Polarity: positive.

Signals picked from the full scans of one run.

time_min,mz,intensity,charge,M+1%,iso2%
4.68,558.279,5.0e2,-,-,-
4.69,498.254,2.0e3,1,36,7
4.71,528.267,1.1e3,1,34,-
4.71,346.998,3.8e2,1,19,41
4.74,355.114,3.4e2,1,25,6
4.75,469.249,7.9e2,1,17,4
4.83,737.083,2.5e3,1,36,49
4.83,1077.165,9.4e2,1,50,52
4.83,735.085,4.3e2,-,-,-
4.83,353.013,4.0e2,1,20,53
4.83,319.025,3.0e2,1,24,-
4.83,363.065,3.0e2,-,-,-
4.83,703.146,2.4e2,1,36,-
4.84,207.050,2.0e3,-,-,-
4.84,208.068,8.0e2,1,15,-
4.84,394.039,7.0e2,-,-,-
4.84,340.074,6.7e2,-,-,-
4.84,225.072,6.2e2,-,-,-
4.84,438.030,4.8e2,1,19,48
4.84,341.081,3.3e2,-,-,-
4.84,175.037,3.2e2,-,-,-
4.84,396.036,3.2e2,-,-,-
4.84,231.973,3.1e2,-,-,-
4.84,1075.167,2.7e2,-,-,-
4.84,647.126,2.6e2,-,-,-
4.84,207.486,2.5e2,-,-,-
4.84,339.068,2.4e2,-,-,-
4.84,1417.250,2.1e2,-,-,-
4.85,498.248,4.8e3,1,42,-
4.85,500.266,4.7e2,-,-,-
4.87,177.053,2.2e2,-,-,-
4.90,182.187,3.6e2,1,17,-
4.91,397.002,1.1e3,1,20,46
4.91,737.084,1.1e3,1,35,47
4.93,574.031,9.4e2,1,27,52
4.94,350.111,1.2e3,1,25,-
4.94,114.032,8.9e2,1,16,10
4.94,160.042,3.9e2,-,-,-
4.94,180.031,2.5e2,-,-,-
4.94,179.037,2.2e2,-,-,-
4.95,178.028,1.2e3,-,-,-
4.95,279.957,4.4e2,1,14,52
4.95,205.990,3.8e2,2,20,-
4.95,206.989,2.4e2,2,24,-
4.99,1060.416,9.8e2,1,58,19
4.99,736.307,4.0e2,1,46,13
5.00,573.270,2.8e2,1,45,-
5.04,399.992,3.5e2,1,21,49
5.05,449.103,1.0e3,1,25,7
5.05,304.050,3.9e2,-,-,-
5.06,479.116,3.8e2,-,-,-
5.07,317.062,2.6e2,-,-,-
5.07,474.037,2.3e2,-,-,-
5.23,747.325,2.6e2,1,50,-
5.37,575.175,3.1e2,1,29,-
5.39,898.360,4.5e2,1,53,19
5.52,722.289,2.5e3,1,44,13
5.52,530.246,5.9e2,1,30,-
5.52,720.274,2.7e2,1,58,-
5.53,457.205,2.1e2,1,29,-
5.54,692.281,2.1e2,1,50,14
5.64,202.122,6.2e2,1,20,-
5.67,603.279,6.3e2,1,37,12
5.67,649.280,2.5e2,1,40,-
5.68,665.280,4.0e2,1,42,-
5.69,369.115,4.3e2,1,19,-
5.82,192.049,3.2e2,-,-,-
5.88,737.291,1.4e4,1,34,-
5.88,544.258,3.6e3,1,37,9
5.88,739.316,1.4e3,1,29,-
5.88,764.260,1.1e3,2,75,-
5.88,396.606,9.9e2,2,52,-
5.88,758.290,7.2e2,1,44,14
5.88,397.606,6.0e2,2,43,-
5.88,736.951,4.5e2,-,-,-
5.88,774.265,3.9e2,1,48,22
5.88,1527.533,3.2e2,1,81,68
5.88,739.023,2.8e2,-,-,-
5.88,1493.595,2.6e2,1,87,-
5.88,738.783,2.6e2,-,-,-
5.88,1131.909,2.2e2,2,120,-
5.89,734.289,1.9e3,1,59,-
5.89,530.246,1.2e3,1,33,-
5.89,1471.612,1.0e3,1,84,39
5.89,193.046,7.5e2,1,14,-
5.89,750.283,5.3e2,1,63,-
5.89,768.298,5.3e2,1,51,28
5.89,207.063,3.5e2,1,17,-
5.89,763.255,3.0e2,2,78,-
5.89,368.649,2.9e2,2,48,-
5.89,752.296,2.6e2,1,46,-
5.89,784.291,2.4e2,1,44,22
5.89,395.604,2.2e2,2,50,-
5.89,732.271,2.1e2,1,54,-
5.90,749.259,2.4e2,2,59,-
5.91,706.293,3.6e3,1,43,13
5.92,635.269,2.8e2,1,35,10
5.92,514.251,2.2e2,1,34,-
5.93,676.283,2.4e2,1,46,17
5.97,325.104,2.9e2,1,21,-
5.97,355.114,2.9e2,-,-,-
6.23,750.322,1.1e3,1,44,13
6.24,342.259,2.1e2,1,21,-
6.26,543.206,2.5e2,-,-,-
6.27,720.309,4.7e2,1,41,13
6.32,690.300,1.7e3,1,40,12
6.33,514.251,2.3e2,1,35,-
6.33,525.195,2.1e2,-,-,-
6.33,631.274,3.8e2,1,36,14
6.35,693.276,3.2e2,1,42,-
6.40,545.220,5.4e2,1,25,-
6.66,115.964,3.9e2,-,-,-
6.76,674.306,5.6e2,1,46,-
6.89,273.071,4.9e2,-,-,-
7.09,163.037,4.0e2,1,14,-
7.47,220.167,3.9e2,-,-,-
7.47,277.237,2.6e2,1,21,-
7.53,220.080,3.9e2,1,15,15
8.19,477.225,1.9e3,1,35,42
8.31,234.093,9.3e2,-,-,-
8.62,220.168,2.1e2,-,-,-
9.02,288.287,3.1e2,1,20,3
9.10,481.666,4.3e2,2,57,-
9.72,622.277,3.1e2,-,-,-
9.72,464.672,2.3e2,-,-,-
9.76,621.272,3.6e2,-,-,-
9.93,318.299,2.4e2,-,-,-
10.00,100.507,5.2e2,-,-,-
10.03,337.234,2.1e2,-,-,-
10.41,476.277,3.6e2,-,-,-
10.45,518.324,7.6e2,1,35,-
10.96,457.178,2.3e2,2,49,-
10.98,456.675,4.5e2,1,25,-
11.18,478.292,2.8e2,-,-,-
11.25,520.340,6.8e2,1,30,-
11.70,111.018,5.0e2,-,-,-
11.70,112.016,2.2e2,-,-,-
11.85,454.293,3.7e2,1,26,8
11.91,496.338,1.4e3,1,31,7
12.27,522.356,2.2e2,-,-,-
12.28,242.956,2.2e2,-,-,-
12.30,505.168,2.4e2,1,29,22
12.32,335.255,1.0e3,1,28,-
12.32,447.249,5.7e2,1,28,-
12.35,503.169,5.0e2,1,31,-
12.38,149.023,2.8e2,1,14,-
12.43,639.282,2.2e2,1,37,30
12.70,429.239,3.7e2,1,29,-
12.75,409.272,2.1e2,-,-,-
13.24,640.286,2.2e2,-,-,-
13.29,655.278,3.6e2,1,59,-
13.45,639.282,4.6e2,-,-,-
13.47,657.290,2.9e2,-,-,-
13.61,607.256,4.8e2,1,42,-
13.98,671.290,2.6e2,-,-,-
14.05,279.229,5.5e2,1,26,-
14.12,671.297,2.2e2,-,-,-
14.14,778.540,8.7e2,-,-,-
14.16,615.405,3.5e2,-,-,-
14.17,779.543,4.4e2,1,38,13
14.18,600.416,7.7e2,1,41,12
14.18,616.411,4.1e2,-,-,-
14.19,599.411,5.5e2,-,-,-
14.19,617.419,4.8e2,1,43,16
14.20,633.414,4.9e2,1,45,16
14.27,507.182,2.1e2,1,29,-
14.29,263.235,2.1e2,-,-,-
14.30,505.185,4.7e2,1,26,-
14.30,338.275,4.2e2,-,-,-
14.34,449.264,6.0e2,-,-,-
14.36,655.276,9.8e2,1,44,-
14.38,431.253,7.3e2,-,-,-
14.38,653.262,5.0e2,1,54,-
14.46,337.268,1.4e3,-,-,-
14.52,637.265,6.4e2,1,48,23
14.52,799.460,2.4e2,-,-,-
14.60,601.422,2.4e2,-,-,-
14.60,617.418,4.7e2,1,45,-
14.60,616.412,3.0e2,-,-,-
14.61,599.410,4.5e2,-,-,-
14.61,615.409,2.7e2,-,-,-
14.62,600.417,3.6e2,-,-,-
14.65,615.407,2.9e2,-,-,-
14.66,262.226,2.4e3,-,-,-
14.68,263.629,4.1e2,1,8,-
14.70,262.724,1.2e3,-,-,-
14.70,743.440,2.8e2,1,49,-
14.71,264.078,5.1e2,3,48,-
14.71,222.183,2.4e2,-,-,-
14.72,220.165,9.8e2,-,-,-
14.72,262.636,7.3e2,-,-,-
14.72,263.738,7.1e2,1,27,-
14.72,262.950,7.0e2,-,-,-
14.72,263.081,5.8e2,3,56,-
14.72,264.261,4.8e2,-,-,-
14.72,221.174,4.6e2,-,-,-
14.72,277.242,3.3e2,-,-,-
14.73,263.249,2.0e3,-,-,-
14.73,261.243,4.5e2,-,-,-
14.75,799.461,2.4e2,-,-,-
14.83,282.276,8.5e2,-,-,-
14.89,471.246,7.1e2,-,-,-
14.89,897.527,3.1e2,-,-,-
14.92,487.221,2.5e2,1,27,16
14.93,609.269,9.8e2,1,43,-
14.93,263.236,2.5e2,1,22,-
14.96,643.258,6.0e2,-,-,-
14.97,677.199,2.4e2,-,-,-
14.98,621.216,1.4e4,-,-,-
14.99,1069.532,2.7e2,1,68,28
15.00,1240.528,3.6e2,-,-,-
15.00,619.257,3.1e2,-,-,-
15.00,704.269,2.3e2,-,-,-
15.01,1241.520,1.4e4,1,76,-
15.01,621.994,8.4e3,-,-,-
15.01,623.030,3.5e3,-,-,-
15.01,653.262,1.7e3,1,49,-
15.01,637.268,1.2e3,1,42,-
15.01,671.273,1.1e3,1,41,14
15.01,687.269,1.0e3,1,42,-
15.01,655.278,9.4e2,1,39,-
15.01,1263.519,6.5e2,1,82,38
15.01,1257.532,6.2e2,1,81,-
15.01,636.262,4.8e2,-,-,-
15.01,659.236,2.7e2,1,52,26
15.01,708.270,2.3e2,1,57,-
15.02,622.858,8.0e3,1,14,-
15.02,621.857,7.7e3,-,-,-
15.02,624.066,4.9e3,2,72,-
15.02,623.558,3.5e3,-,-,-
15.02,624.269,2.3e3,1,47,12
15.02,669.258,1.5e3,1,47,-
15.02,624.778,8.5e2,1,45,-
15.02,689.282,3.7e2,1,40,-
15.02,1861.804,2.4e2,1,118,75
15.03,623.277,7.9e3,-,-,-
15.03,703.264,5.1e2,-,-,-
15.03,694.291,3.1e2,1,47,23
15.04,622.247,1.4e4,-,-,-
15.04,685.257,3.3e2,-,-,-
15.04,652.257,2.9e2,-,-,-
15.04,644.263,2.5e2,-,-,-
15.05,639.283,3.4e2,-,-,-
15.05,651.250,2.2e2,-,-,-
15.06,620.780,2.9e2,-,-,-
15.06,719.261,2.2e2,-,-,-
15.08,620.260,3.3e3,-,-,-
15.08,635.254,4.0e2,-,-,-
15.11,611.466,4.5e2,1,46,16
15.11,975.566,4.5e2,1,56,24
15.13,583.433,1.4e3,1,39,13
15.13,745.489,4.9e2,1,46,21
15.14,785.482,1.5e3,1,47,16
15.14,801.459,4.4e2,1,52,28
15.15,780.535,2.8e2,-,-,-
15.16,687.292,3.0e2,1,41,-
15.19,624.282,4.1e2,-,-,-
15.19,829.510,3.4e2,1,49,-
15.20,669.289,1.1e3,1,44,21
15.22,589.240,3.0e3,1,42,-
15.22,973.552,2.7e2,1,54,-
15.23,643.274,2.6e2,1,41,-
15.24,784.472,3.5e2,-,-,-
15.24,627.279,3.3e2,-,-,-
15.26,599.426,2.6e2,-,-,-
15.26,593.249,1.0e4,-,-,-
15.26,783.469,7.4e2,-,-,-
15.26,625.267,4.8e2,-,-,-
15.26,591.252,4.8e2,-,-,-
15.26,581.418,4.3e2,1,57,-
15.26,626.271,3.2e2,-,-,-
15.26,609.270,2.4e2,-,-,-
15.27,594.276,7.5e3,1,34,7
15.27,594.834,2.4e2,1,55,-
15.28,592.264,2.1e3,-,-,-
15.28,593.855,2.4e2,-,-,-
15.32,642.273,2.6e2,-,-,-
15.35,659.292,3.1e2,-,-,-
15.36,583.433,7.8e2,1,42,12
15.37,780.533,2.3e2,-,-,-
15.37,785.481,9.2e2,1,59,25
15.37,745.484,2.1e2,1,52,-
15.42,827.493,2.6e2,1,55,26
15.44,271.272,3.1e2,1,21,-
15.45,783.471,4.9e2,1,54,-
15.51,782.568,4.6e2,-,-,-
15.53,774.517,2.2e2,1,36,-
15.56,768.556,2.5e2,1,52,-
15.56,633.415,2.2e2,-,-,-
15.57,773.514,4.1e2,-,-,-
15.58,617.420,5.7e2,1,44,-
15.58,600.415,3.2e2,1,60,22
15.58,653.261,2.5e2,1,42,-
15.58,783.569,2.5e2,-,-,-
15.58,599.411,2.9e2,-,-,-
15.61,827.494,2.2e2,1,43,23
15.64,800.537,4.0e2,-,-,-
15.64,615.496,5.3e2,1,45,-
15.64,815.509,2.6e2,1,50,31
15.65,794.576,5.1e2,1,50,24
15.66,799.534,7.7e2,-,-,-
15.67,669.290,1.4e3,1,43,15
15.67,668.285,3.5e2,-,-,-
15.76,293.242,8.8e2,1,27,-
15.76,585.448,2.8e2,1,42,18
15.77,787.495,3.6e2,1,50,25
15.77,785.483,2.8e2,1,61,-
15.77,780.528,2.2e2,1,61,-
15.80,756.552,7.2e2,1,49,-
15.87,639.280,4.9e2,-,-,-
15.91,782.560,2.2e2,-,-,-
15.92,808.558,2.2e2,1,63,24
15.93,611.466,1.4e3,1,46,13
15.93,813.513,1.1e3,1,48,17
15.93,773.521,4.4e2,1,52,-
15.93,637.266,4.4e2,1,48,-
15.93,829.495,3.3e2,1,52,39
15.93,284.293,2.4e2,-,-,-
15.96,617.421,4.6e2,1,42,-
15.96,600.418,3.6e2,-,-,-
15.96,601.424,2.4e2,1,33,-
15.97,181.120,2.8e2,1,15,-
15.97,599.409,2.7e2,-,-,-
15.97,623.282,4.0e3,1,44,12
15.98,932.632,5.8e2,1,54,23
15.99,937.589,8.0e2,1,52,20
15.99,591.498,5.2e2,1,43,-
16.00,622.277,6.8e2,-,-,-
16.01,310.307,3.6e2,1,23,-
16.04,811.500,4.5e2,1,53,-
16.04,609.451,3.0e2,1,42,-
16.12,711.379,2.3e2,-,-,-
16.13,780.555,5.3e2,1,51,-
16.18,149.931,3.1e2,-,-,-
16.21,147.931,3.1e2,-,-,-
16.22,695.383,3.1e2,1,44,-
16.23,101.069,5.1e2,-,-,-
16.26,629.281,3.8e2,1,43,12
16.27,645.255,2.7e2,-,-,-
16.27,1235.558,2.2e2,1,76,39
16.28,606.682,6.2e2,-,-,-
16.30,609.283,1.1e4,-,-,-
16.30,607.859,1.1e4,-,-,-
16.30,608.846,1.0e4,-,-,-
16.30,609.551,8.4e3,2,107,-
16.30,610.756,5.3e3,2,119,-
16.30,609.866,5.2e3,-,-,-
16.30,610.261,4.2e3,-,-,-
16.30,608.184,3.8e3,-,-,-
16.30,612.263,2.8e3,-,-,-
16.30,610.353,1.3e3,-,-,-
16.30,612.055,8.6e2,-,-,-
16.30,612.754,5.7e2,1,14,-
16.30,671.274,4.8e2,-,-,-
16.30,606.532,3.0e2,-,-,-
16.30,713.289,2.1e2,-,-,-
16.30,1213.573,8.6e3,1,77,32
16.30,606.278,6.8e3,-,-,-
16.30,673.288,9.1e2,1,40,-
16.30,694.291,3.0e2,-,-,-
16.30,712.297,2.5e2,-,-,-
16.30,642.303,2.2e2,-,-,-
16.30,680.312,2.2e2,1,69,-
16.31,1257.564,2.8e2,1,83,49
16.31,665.317,2.5e2,-,-,-
16.31,664.315,2.1e2,-,-,-
16.31,680.306,2.1e2,-,-,-
16.31,1212.564,2.1e2,-,-,-
16.32,607.229,1.3e4,-,-,-
16.32,648.320,2.9e2,1,47,-
16.32,695.287,2.2e2,-,-,-
16.33,622.283,8.6e2,-,-,-
16.33,638.281,5.9e2,-,-,-
16.33,667.284,4.1e2,1,50,29
16.33,672.282,2.8e2,-,-,-
16.33,696.298,2.1e2,-,-,-
16.34,639.281,3.2e3,1,40,-
16.34,651.281,2.9e3,1,39,14
16.34,655.278,2.0e3,1,45,-
16.34,623.289,1.4e3,1,36,12
16.34,657.292,6.2e2,1,41,19
16.34,689.284,4.8e2,1,44,24
16.34,637.272,3.4e2,-,-,-
16.34,701.284,2.5e2,-,-,-
16.35,621.276,7.3e2,-,-,-
16.35,1229.570,2.1e2,1,61,-
16.35,608.004,8.3e3,-,-,-
16.37,585.450,1.0e3,1,45,12
16.37,605.276,1.0e3,-,-,-
16.37,931.541,4.3e2,1,51,23
16.38,926.585,6.2e2,-,-,-
16.52,579.260,2.8e2,1,44,16
16.56,345.245,2.8e2,-,-,-
16.61,149.931,3.2e2,-,-,-
16.66,391.278,1.7e3,1,33,8
16.67,149.023,3.1e2,1,11,-
16.69,371.312,6.4e2,1,27,-
16.93,738.482,2.2e2,-,-,-
16.94,764.532,2.2e3,1,49,16
16.94,769.490,4.7e2,1,44,-
